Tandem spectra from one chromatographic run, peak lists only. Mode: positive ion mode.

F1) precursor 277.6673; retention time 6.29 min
237.143 100
225.134 39
107.085 26
228.150 18
234.140 17
147.120 16
266.166 15
188.116 15
257.161 12
167.039 12
161.136 11
163.063 11
85.064 10
222.125 10
255.150 10
170.079 10
196.084 10
254.154 10
207.122 10
254.265 10
110.111 9
176.080 9

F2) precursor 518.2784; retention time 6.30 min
495.266 100
431.248 38
449.257 31
496.265 29
413.238 20
468.271 12
515.351 12
467.273 11
432.254 10
513.280 8
450.259 7
518.279 6
395.230 6
477.258 6
490.287 5
502.352 5
140.068 4
191.111 4
197.128 4
271.162 4
496.367 4
395.478 4

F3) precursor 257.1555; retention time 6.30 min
225.133 100
237.146 48
171.089 46
234.136 43
245.147 34
133.095 32
191.108 29
160.087 27
154.880 24
186.088 23
228.145 23
135.119 23
89.058 21
134.111 21
233.124 18
198.120 18
210.077 16
233.033 16
239.058 16
154.037 16
199.099 16
215.121 16

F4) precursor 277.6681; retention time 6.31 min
237.141 100
225.132 88
266.154 38
216.129 34
147.113 31
225.105 29
243.086 26
170.083 26
180.094 26
263.153 25
155.145 24
191.078 24
199.067 24
207.126 22
246.154 22
230.112 22
261.112 22
175.089 21
224.130 21
177.087 20
245.805 20
248.153 20

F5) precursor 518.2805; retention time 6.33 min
495.266 100
413.235 64
431.251 53
465.249 46
467.263 42
447.241 40
449.256 39
429.233 30
395.228 26
496.263 23
468.266 22
493.242 21
513.275 21
251.169 18
293.866 15
448.250 15
499.280 15
515.385 15
161.055 15
475.279 15
147.111 14
415.276 14

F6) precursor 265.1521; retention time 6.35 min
252.122 100
163.088 95
213.103 91
222.111 81
243.268 81
237.142 79
89.059 77
242.797 74
255.146 74
83.082 72
176.081 72
226.110 70
253.131 70
161.080 67
114.971 65
255.123 65
193.122 63
257.105 63
158.021 60
168.999 60
205.032 60
244.122 60

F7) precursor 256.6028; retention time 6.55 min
233.132 100
224.126 54
215.123 34
178.056 23
107.064 16
226.064 16
197.103 13
237.227 13
208.103 12
112.989 12
173.090 12
119.078 11
166.071 11
255.093 11
163.071 10
245.101 10
79.052 10
193.057 10
196.097 9
219.094 9
235.105 9
110.102 9

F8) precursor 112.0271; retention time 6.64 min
112.027 100
93.018 26
97.011 19
100.009 15
76.046 14
99.020 12
107.011 10
94.020 9

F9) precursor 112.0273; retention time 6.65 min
112.027 100
100.024 23
97.006 14
93.017 14
101.032 11

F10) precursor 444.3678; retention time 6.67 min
444.372 100
442.340 12
85.028 11
121.098 8
119.083 8
204.887 7
161.134 6
311.181 6
305.060 6
441.314 5
232.132 5
157.099 5
169.107 5
191.185 5
214.128 5
306.040 5
311.225 5
84.083 4
115.057 4
145.102 4
148.084 4
425.174 4

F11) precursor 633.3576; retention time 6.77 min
633.359 100
318.301 11
85.026 6
145.105 5
131.087 5
631.397 5
300.306 5
319.296 4
450.714 4
334.138 4
144.100 4
122.027 4
281.157 4
145.061 3
357.181 3
309.225 3
251.185 3
274.114 3
320.257 3
321.194 3
256.155 3
267.140 3

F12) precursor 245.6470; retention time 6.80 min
225.132 100
234.136 40
150.069 18
179.018 12
198.098 12
131.080 12
228.134 12
135.119 11
189.100 11
160.086 10
171.091 10
226.129 10
81.068 10
225.794 10
129.065 10
185.136 9
195.064 9
243.763 9
184.070 8
147.120 8
203.994 8
185.084 7

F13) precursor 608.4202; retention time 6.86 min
608.423 100
357.280 90
449.260 49
431.249 29
413.237 19
358.286 17
395.225 15
450.263 13
467.270 13
432.252 10
599.417 9
414.241 6
599.921 6
321.258 6
447.243 5
590.409 4
433.254 3
421.274 3
275.202 3
468.273 3
247.169 3
161.130 3

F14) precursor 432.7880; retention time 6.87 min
412.276 100
357.280 88
431.247 72
413.236 58
421.279 57
412.778 41
421.784 28
395.227 26
358.281 23
414.240 19
403.267 16
413.271 15
403.772 13
396.227 10
135.117 8
422.288 8
247.171 7
249.186 7
413.785 6
147.116 6
161.135 5
243.214 4

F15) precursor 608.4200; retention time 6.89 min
608.421 100
357.280 87
449.260 47
431.247 33
413.238 32
358.282 28
450.259 17
395.224 14
467.269 12
414.238 12
432.252 11
261.186 8
599.916 8
396.230 6
447.243 6
468.273 6
215.177 6
247.168 6
599.414 5
221.154 5
195.140 4
135.114 4

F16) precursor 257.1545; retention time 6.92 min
234.139 100
246.150 70
225.132 60
237.142 41
233.132 22
243.141 20
197.103 11
195.070 10
177.083 9
255.156 9
95.084 9
109.100 9
217.080 9
184.093 8
186.100 8
121.104 8
143.050 7
149.131 7
171.033 7
175.087 7
226.137 6
170.074 6

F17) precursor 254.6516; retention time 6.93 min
234.142 100
225.129 47
246.145 28
233.129 23
245.148 23
197.095 18
216.129 17
106.137 15
107.082 14
112.029 13
207.116 13
137.054 12
113.983 12
170.078 12
184.097 12
219.074 12
215.933 11
169.088 11
222.098 11
244.098 11
191.097 10
144.092 10

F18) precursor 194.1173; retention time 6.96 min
194.120 100
135.042 19
125.966 13
170.975 9
120.079 6
170.954 6
159.022 6

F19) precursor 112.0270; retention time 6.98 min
112.027 100
106.013 26
99.019 25
93.018 18
98.004 8
100.010 7

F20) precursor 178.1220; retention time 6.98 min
178.124 100
119.051 33
131.000 20
148.007 14
149.005 12
112.991 11
162.085 10
167.021 8

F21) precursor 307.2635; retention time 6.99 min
307.266 100
95.084 34
123.118 33
81.067 25
262.226 25
119.082 20
237.191 20
137.129 19
161.132 18
135.114 18
187.152 16
113.916 15
144.079 15
163.153 14
272.297 14
122.028 14
271.150 14
254.143 13
177.166 13
245.181 13
177.125 12
263.166 12

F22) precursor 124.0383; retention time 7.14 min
124.038 100
113.963 7
106.005 5
114.964 2

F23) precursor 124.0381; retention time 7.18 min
124.039 100
108.959 2

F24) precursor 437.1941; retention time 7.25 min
437.195 100
383.334 27
426.793 16
427.773 14
159.123 12
418.300 12
435.384 11
115.911 11
134.029 11
385.339 11
386.244 11
298.988 10
147.076 10
214.219 10
399.294 10
401.337 10
435.209 9
279.237 9
184.981 8
240.012 8
377.205 8
124.998 8

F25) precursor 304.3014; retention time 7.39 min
304.301 100
91.054 20
302.312 14
212.238 13
245.035 8
112.988 8
176.077 7
245.083 7
282.172 7
279.151 7
184.050 7
181.022 6
262.147 6
244.178 6
173.097 6
184.073 6
269.043 6
288.235 6
183.011 6
266.191 5
274.129 5
286.301 5

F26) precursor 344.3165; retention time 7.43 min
344.319 100
300.291 42
282.281 40
264.272 14
301.291 12
252.276 9
254.286 8
88.074 7
95.080 7
270.289 7
283.284 6
327.323 6
143.120 5
310.243 5
271.280 5
324.903 4
306.125 4
283.202 4
100.071 4
192.781 4
287.200 4
174.035 4

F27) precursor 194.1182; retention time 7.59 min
194.119 100
135.041 12
121.965 9
150.978 8
117.994 8

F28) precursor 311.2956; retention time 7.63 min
311.299 100
265.252 83
309.116 76
286.159 69
167.144 62
292.235 62
97.098 53
149.010 49
161.131 42
189.167 42
309.284 40
264.150 39
247.241 38
214.940 37
136.131 35
266.264 34
270.288 34
262.151 31
97.066 30
142.019 30
309.319 30
111.110 29

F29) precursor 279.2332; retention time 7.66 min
279.233 100
81.063 25
137.135 20
261.217 18
223.170 16
259.158 14
254.168 12
95.086 12
194.072 11
121.093 10
123.124 10
208.002 10
207.025 9
201.015 9
83.085 9
109.097 9
150.940 9
195.143 9
100.082 9
177.127 9
219.210 9
234.064 9

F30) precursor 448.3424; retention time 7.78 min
448.343 100
144.105 12
205.166 7
394.089 6
125.099 6
97.063 6
331.223 6
85.025 6
271.116 5
245.233 5
281.179 5
387.243 5
81.067 4
184.075 4
93.068 4
137.130 4
174.879 4
291.164 4
221.157 4
445.312 4
249.179 4
121.103 4

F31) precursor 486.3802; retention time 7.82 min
486.378 100
313.272 54
315.256 19
483.360 16
104.105 14
429.360 10
449.269 10
260.885 10
484.290 9
102.056 9
188.152 9
283.106 9
293.112 9
177.128 9
319.322 9
381.263 9
213.108 8
314.280 8
349.254 8
443.312 8
83.082 8
85.027 8

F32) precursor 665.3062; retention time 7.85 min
339.289 100
340.302 32
155.009 21
234.979 13
247.058 9
647.434 9
663.374 8
629.288 7
594.279 7
623.337 7
647.297 6
189.068 6
138.138 6
357.289 6
97.097 6
440.196 6
511.016 6
248.061 6
289.112 6
290.178 5
309.205 5
346.091 5

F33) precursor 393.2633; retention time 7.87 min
393.263 100
380.021 11
375.288 9
163.160 9
212.108 9
336.204 9
264.279 8
137.135 7
293.212 7
258.037 7
209.091 7
221.152 7
307.198 7
391.150 7
327.187 6
355.269 6
372.788 6
211.005 6
227.136 6
235.130 5
376.335 5
118.918 5

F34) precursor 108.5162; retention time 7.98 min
87.004 100
86.004 31
96.009 26
98.015 26
77.989 22
99.010 22

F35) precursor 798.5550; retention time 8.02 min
538.518 100
539.527 33
326.313 9
520.502 7
540.528 7
794.615 6
636.511 4
455.190 4
538.434 4
728.773 4
184.074 4
243.117 3
403.372 3
752.449 3
253.281 3
349.201 3
728.015 3
767.358 3
795.345 3
795.415 3
795.518 3

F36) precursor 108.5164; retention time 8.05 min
96.008 100
77.995 51
94.017 51
87.005 45
95.030 25
95.010 23
90.903 22

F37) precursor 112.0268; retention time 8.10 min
112.027 100
88.003 31
103.023 29
93.019 19
93.001 12
80.009 10
88.021 9
99.022 9
97.007 8
106.010 8

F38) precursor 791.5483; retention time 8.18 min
451.273 100
791.549 84
433.264 77
184.072 37
397.244 33
452.271 32
415.254 31
434.269 15
416.258 12
398.246 9
399.318 9
787.598 7
417.259 6
275.196 6
399.245 6
788.592 5
400.324 5
787.289 5
457.210 5
651.533 5
755.524 5
788.483 5

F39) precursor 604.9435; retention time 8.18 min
359.297 100
415.256 49
433.270 33
416.259 30
558.407 29
397.241 26
557.416 22
434.267 16
451.270 14
603.429 14
187.144 14
360.300 13
121.101 11
223.167 11
452.273 11
398.243 10
124.006 10
249.191 10
557.910 10
209.083 9
247.055 9
357.288 9

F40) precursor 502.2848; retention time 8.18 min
451.274 100
433.262 79
479.267 55
415.252 46
434.266 21
452.274 15
499.343 15
416.252 12
480.279 11
397.242 11
176.113 8
125.031 7
461.257 7
437.252 6
500.338 6
433.213 5
435.293 5
502.287 5
500.378 5
124.039 5
398.249 4
318.198 4

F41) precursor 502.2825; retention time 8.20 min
451.273 100
433.263 73
479.267 46
415.252 38
434.263 26
397.241 25
452.282 19
499.340 15
416.254 14
474.285 9
461.256 8
480.265 8
500.401 7
453.277 7
462.264 6
398.255 6
456.267 6
500.308 6
500.336 5
327.287 5
497.274 4
239.177 4

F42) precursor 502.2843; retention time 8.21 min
451.272 100
433.262 73
415.253 45
479.267 45
452.274 20
499.347 16
500.403 13
397.241 12
453.279 12
416.256 9
434.266 8
480.270 8
500.353 7
125.036 6
462.259 6
126.016 4
421.723 4
451.222 4
454.275 4
362.297 4
223.156 4
305.668 4

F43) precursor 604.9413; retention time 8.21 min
415.259 100
359.294 79
433.260 57
557.410 40
360.312 38
557.932 38
434.263 36
451.274 36
334.247 34
357.278 34
161.130 30
397.242 26
415.219 25
566.927 24
566.421 24
232.069 21
79.098 20
419.367 19
491.848 19
150.134 18
547.322 18
341.284 18

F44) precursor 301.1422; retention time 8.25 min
301.139 100
112.026 48
227.012 19
277.157 17
131.082 13
225.186 12
123.112 12
221.223 12
282.156 12
206.104 11
133.099 11
149.016 11
268.153 11
180.110 10
236.131 10
299.200 10
272.130 10
283.264 10
222.132 9
277.886 9
236.093 9
264.239 8

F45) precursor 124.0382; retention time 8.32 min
124.038 100
96.044 6
93.020 5

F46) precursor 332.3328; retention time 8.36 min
332.334 100
240.272 25
91.055 8
227.933 5
272.137 5
313.013 5
283.963 5
199.940 4
290.100 4
322.201 4
120.084 4
313.276 4
95.082 3
187.940 3
239.177 3
242.039 3
295.220 3
128.107 3
261.099 3
256.957 3
147.115 3
321.210 3

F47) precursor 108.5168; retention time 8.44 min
96.006 100
87.002 84
81.007 79
86.994 74
95.009 61
90.902 58

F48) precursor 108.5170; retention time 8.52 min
87.002 100
98.012 82
98.108 75
96.007 46

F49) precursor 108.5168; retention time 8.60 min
87.000 100
77.997 58
98.088 39
98.014 26
96.005 20

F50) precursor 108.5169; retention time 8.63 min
87.002 100
95.009 54
96.002 53
86.006 32
99.947 32

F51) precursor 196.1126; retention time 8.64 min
196.110 100
131.002 78
149.011 64
79.051 26
135.112 25
153.077 16
168.095 16
94.075 15
81.066 14
135.038 14
106.977 14
107.044 13
112.989 13
141.001 13
167.014 13
149.130 12
142.956 11
167.137 11
150.066 10
161.081 10
91.029 10
95.084 10

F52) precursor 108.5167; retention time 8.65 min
87.003 100
77.998 53
105.031 37
104.016 32
82.014 30
97.019 12

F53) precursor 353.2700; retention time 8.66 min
353.269 100
261.221 58
163.148 22
184.072 21
81.068 20
109.100 20
279.231 17
243.213 16
145.100 13
262.229 13
95.080 13
107.085 13
264.270 13
313.315 12
151.111 12
113.084 11
159.116 11
291.234 10
331.305 10
123.115 10
339.698 10
137.127 9

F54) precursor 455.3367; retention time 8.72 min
455.339 100
136.929 7
391.206 7
453.276 7
406.247 6
119.081 5
115.032 5
370.195 4
104.105 4
270.993 4
446.251 4
252.141 4
285.203 4
354.320 4
131.002 3
221.116 3
295.099 3
299.255 3
359.210 3
361.750 3
426.301 3
254.099 3

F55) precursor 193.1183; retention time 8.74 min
193.120 100
149.013 76
83.084 55
152.119 55
105.069 53
133.980 51
133.065 49
147.954 47
151.983 44
151.078 42
148.990 38
169.031 38
101.948 36
135.047 29

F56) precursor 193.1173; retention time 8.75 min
193.113 100
135.043 55
177.079 41
143.976 38
139.054 37
150.953 34
168.998 29
149.010 27
135.069 26
154.084 23

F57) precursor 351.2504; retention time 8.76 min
351.250 100
349.272 28
261.223 18
223.047 14
264.269 12
184.072 11
348.745 9
149.013 9
83.092 9
349.193 8
112.027 8
333.285 7
339.254 7
93.071 7
169.122 7
86.090 6
99.062 6
164.116 6
133.099 6
109.094 5
335.263 5
111.080 5

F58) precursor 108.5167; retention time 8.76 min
98.511 100
96.007 18
97.511 14
95.011 11
97.999 8

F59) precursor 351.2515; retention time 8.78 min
351.250 100
349.280 19
261.222 17
349.185 15
348.748 15
233.232 12
179.107 12
349.243 11
194.125 11
328.263 10
246.889 10
243.133 10
264.263 8
273.109 8
184.073 8
323.177 8
330.213 8
331.302 8
229.098 8
123.079 7
320.129 7
181.053 6

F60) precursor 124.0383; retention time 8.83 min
124.038 100
80.046 3
91.032 3

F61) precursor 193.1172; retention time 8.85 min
193.120 100
149.010 72
120.080 43
83.080 41
147.943 41
121.103 38
130.997 38
171.960 33
167.071 29
135.042 28

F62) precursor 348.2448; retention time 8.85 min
348.243 100
311.190 49
223.047 20
329.197 16
311.259 15
293.182 14
121.106 9
135.115 9
237.220 7
202.120 7
131.001 6
325.751 5
230.145 5
112.031 5
219.215 5
302.703 5
231.089 4
298.195 4
167.014 4
296.194 4
331.224 4
329.262 4

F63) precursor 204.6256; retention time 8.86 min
193.117 100
131.002 55
149.011 31
167.019 16
184.111 13
95.085 9
135.115 8
202.111 7
109.101 6
112.990 6
83.084 6
202.130 6
97.097 6
193.031 5
193.070 5
130.980 5
183.031 4
203.094 4
177.158 4
194.122 4
81.069 4
121.102 4

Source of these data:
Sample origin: Mus musculus
Acquired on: maXis
Preparation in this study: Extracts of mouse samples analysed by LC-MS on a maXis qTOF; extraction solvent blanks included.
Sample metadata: model: MUP-uPA; genotype: Iga knockout
Title: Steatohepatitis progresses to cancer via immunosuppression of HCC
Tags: HCC, NAFLD, NASH
Accession: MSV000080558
